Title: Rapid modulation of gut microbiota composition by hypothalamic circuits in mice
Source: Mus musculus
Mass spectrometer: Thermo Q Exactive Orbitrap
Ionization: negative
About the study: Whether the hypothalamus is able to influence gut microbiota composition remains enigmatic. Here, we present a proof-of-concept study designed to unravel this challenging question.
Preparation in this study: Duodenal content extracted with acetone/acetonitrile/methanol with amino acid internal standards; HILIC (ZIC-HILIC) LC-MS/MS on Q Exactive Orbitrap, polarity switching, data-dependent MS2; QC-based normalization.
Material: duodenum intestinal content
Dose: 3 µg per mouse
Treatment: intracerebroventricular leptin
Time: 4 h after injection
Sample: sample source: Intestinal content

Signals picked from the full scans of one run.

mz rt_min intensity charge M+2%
90.9810 14.72 3.6e5 - -
479.1173 14.72 1.3e5 - -
296.9816 14.72 7.0e4 - -
317.0103 14.72 6.3e4 - -
103.0048 14.72 4.9e4 - -
312.0257 14.72 4.4e4 - -
507.1178 14.72 4.2e4 - -
222.0271 14.72 3.4e4 - -
274.0235 14.72 3.2e4 - -
306.0416 14.72 2.9e4 - -
450.2860 14.72 2.9e4 - -
137.0419 14.72 2.7e4 - -
267.1460 14.77 6.6e5 - -
296.0516 14.77 2.7e5 - -
245.0544 14.77 2.5e5 - -
90.9970 14.77 2.1e5 - -
218.0359 14.77 2.0e5 - -
182.9820 14.77 1.2e5 - -
182.9807 14.77 1.1e5 - -
90.9884 14.77 6.4e4 - -
88.0046 14.77 5.4e4 - -
133.0106 14.77 5.4e4 - -
312.9286 14.77 3.2e4 - -
162.0572 14.77 3.0e4 - -
171.0671 14.77 2.9e4 - -
381.1895 14.82 5.7e4 - -
91.0277 14.88 3.9e5 - -
253.1305 14.88 3.0e5 - -
159.0674 14.88 5.2e4 - -
153.0317 14.88 3.4e4 - -
138.0321 14.88 3.3e4 - -
205.0360 14.88 2.5e4 - -
183.0555 14.88 2.1e4 - -
146.9671 14.93 6.8e5 - -
354.1784 14.93 3.4e5 - -
372.2257 14.93 2.7e5 - -
329.2196 14.93 1.0e5 - -
363.2039 14.93 9.2e4 - -
72.9933 14.93 6.4e4 - -
220.9629 14.93 3.7e4 - -
455.2258 14.98 1.1e5 - -
393.2145 14.98 6.5e4 - -
162.9835 14.98 5.0e4 - -
218.1037 14.98 2.5e4 - -
191.0205 15.04 5.5e4 - -
165.0315 15.04 2.7e4 - -
216.9099 15.09 6.5e5 - -
164.9485 15.09 3.8e5 - -
68.9958 15.09 3.5e5 - -
98.9569 15.09 3.1e5 - -
280.0261 15.09 2.9e5 - -
377.9937 15.09 1.6e5 - -
237.8884 15.09 1.6e5 - -
187.9426 15.09 1.4e5 - -
232.9318 15.09 1.3e5 - -
159.9664 15.09 9.7e4 - -
124.9852 15.09 9.3e4 - -
229.9376 15.09 9.1e4 - -
229.0059 15.09 7.6e4 - -
196.8858 15.09 7.3e4 - -
348.0139 15.09 5.8e4 - -
185.0574 15.09 3.7e4 - -
132.8691 15.14 3.8e5 - -
292.1665 15.14 2.1e5 - -
90.9965 15.14 1.3e5 - -
186.9303 15.14 6.7e4 - -
154.9200 15.14 6.2e4 - -
190.0190 15.14 4.8e4 - -
233.9305 15.14 4.8e4 - -
249.9424 15.14 4.6e4 - -
297.1131 15.14 3.8e4 - -
84.0097 15.14 3.6e4 - -
134.0010 15.14 3.5e4 - -
90.9813 15.20 3.8e5 - -
182.9863 15.20 3.1e5 - -
181.9386 15.20 2.4e5 - -
134.8664 15.20 2.1e5 - -
255.0293 15.20 1.7e5 - -
175.0258 15.20 1.5e5 - -
286.1883 15.20 1.4e5 - -
343.2354 15.20 4.9e4 - -
82.9465 15.20 4.5e4 - -
114.0208 15.20 4.1e4 - -
139.0049 15.20 4.0e4 - -
245.9472 15.20 2.9e4 - -
248.9219 15.25 2.4e5 - -
118.9053 15.25 4.4e4 - -
233.9360 15.25 3.0e4 - -
182.9773 15.30 4.8e4 - -
317.1257 15.36 2.3e5 - -
380.1215 15.36 2.1e5 - -
91.0152 15.36 1.5e5 - -
324.1680 15.36 1.3e5 - -
182.9978 15.36 1.2e5 - -
229.0058 15.36 7.0e4 - -
239.0779 15.36 4.3e4 - -
141.0318 15.36 4.2e4 - -
129.0328 15.36 3.8e4 - -
118.0062 15.36 3.8e4 - -
78.9593 15.36 2.7e4 - -
329.2196 15.41 9.9e4 - -
107.9951 15.41 5.6e4 - -
116.9085 15.41 3.7e4 - -
90.9743 15.41 3.5e4 - -
144.9247 15.41 3.0e4 - -
91.0280 15.47 3.9e5 - -
240.9110 15.47 3.9e4 - -
217.9923 15.47 3.6e4 - -
252.0547 15.47 3.5e4 - -
258.1820 15.52 4.8e5 - -
345.2144 15.52 1.3e5 - -
359.2302 15.52 6.5e4 - -
248.9604 15.52 5.3e4 - -
162.0572 15.52 3.2e4 - -
226.9666 15.57 9.4e4 - -
69.0095 15.57 3.7e4 - -
156.0059 15.57 3.4e4 - -
277.1224 15.57 3.4e4 - -
235.9539 15.63 2.3e5 - -
254.0154 15.63 8.6e4 - -
180.9008 15.63 4.6e4 - -
158.8478 15.63 3.9e4 - -
90.9115 15.63 3.9e4 - -
185.8667 15.63 3.7e4 - -
243.9565 15.63 3.3e4 - -
514.2841 15.63 3.3e4 - -
82.9547 15.63 3.3e4 - -
158.9797 15.68 7.9e5 1 15
187.8618 15.68 5.6e5 - -
189.8589 15.68 3.8e5 - -
68.9958 15.68 3.7e5 - -
214.8806 15.68 1.8e5 - -
164.8372 15.68 1.6e5 - -
157.0129 15.68 1.3e5 - -
92.0107 15.68 1.1e5 - -
164.9581 15.68 9.5e4 - -
148.9509 15.68 5.6e4 - -
161.8770 15.68 5.1e4 - -
152.9972 15.68 3.4e4 - -
225.0000 15.68 2.9e4 - -
145.9510 15.68 2.3e4 - -
155.8754 15.68 2.2e4 - -
162.8403 15.73 4.8e5 - -
90.9820 15.73 3.4e5 - -
91.0285 15.73 3.3e5 - -
174.0029 15.73 1.4e5 - -
175.9697 15.73 8.9e4 - -
381.1892 15.73 8.8e4 - -
216.8774 15.73 7.7e4 - -
208.9353 15.73 7.3e4 - -
130.9849 15.73 7.2e4 - -
159.8798 15.73 6.5e4 - -
197.9640 15.73 6.3e4 - -
148.9713 15.73 5.9e4 - -
185.0133 15.73 4.8e4 - -
82.9466 15.73 4.6e4 - -
325.2388 15.73 3.7e4 - -
253.1307 15.79 5.9e5 - -
160.8431 15.79 5.4e5 - -
119.9483 15.79 1.9e5 - -
121.9454 15.79 7.0e4 - -
191.8562 15.79 6.4e4 - -
210.9323 15.79 3.6e4 - -
146.9244 15.79 3.2e4 - -
90.9809 15.84 3.8e5 - -
129.9770 15.84 3.8e5 - -
340.1628 15.84 1.2e5 - -
119.0556 15.84 7.6e4 - -
258.9156 15.84 4.6e4 - -
227.1409 15.84 4.2e4 - -
135.0519 15.84 3.9e4 - -
165.0760 15.84 3.7e4 - -
218.1040 15.84 3.6e4 - -
102.9578 15.89 8.6e4 - -
241.8990 15.89 3.9e4 - -
147.9642 15.89 3.8e4 - -
386.2411 15.89 3.7e4 - -
172.8690 15.89 3.3e4 - -
132.9556 15.89 3.1e4 - -
539.2825 15.95 1.1e5 - -
416.2517 15.95 7.3e4 - -
160.0627 15.95 4.7e4 - -
138.0322 15.95 3.7e4 - -
258.1821 16.00 3.3e5 - -
207.9193 16.00 5.5e4 - -
143.0725 16.00 2.9e4 - -
180.0164 16.00 2.0e4 - -
257.0715 16.05 5.1e5 - -
146.0294 16.05 1.3e5 - -
453.2860 16.05 6.5e4 - -
91.9910 16.05 6.4e4 - -
88.9886 16.05 4.1e4 - -
141.0318 16.05 3.9e4 - -
171.0675 16.05 2.6e4 - -
137.0367 16.11 1.0e5 - -
253.9871 16.11 7.7e4 - -
252.0391 16.11 6.1e4 - -
84.0097 16.11 3.8e4 - -
181.0727 16.11 2.7e4 - -
226.0697 16.16 6.4e5 - -
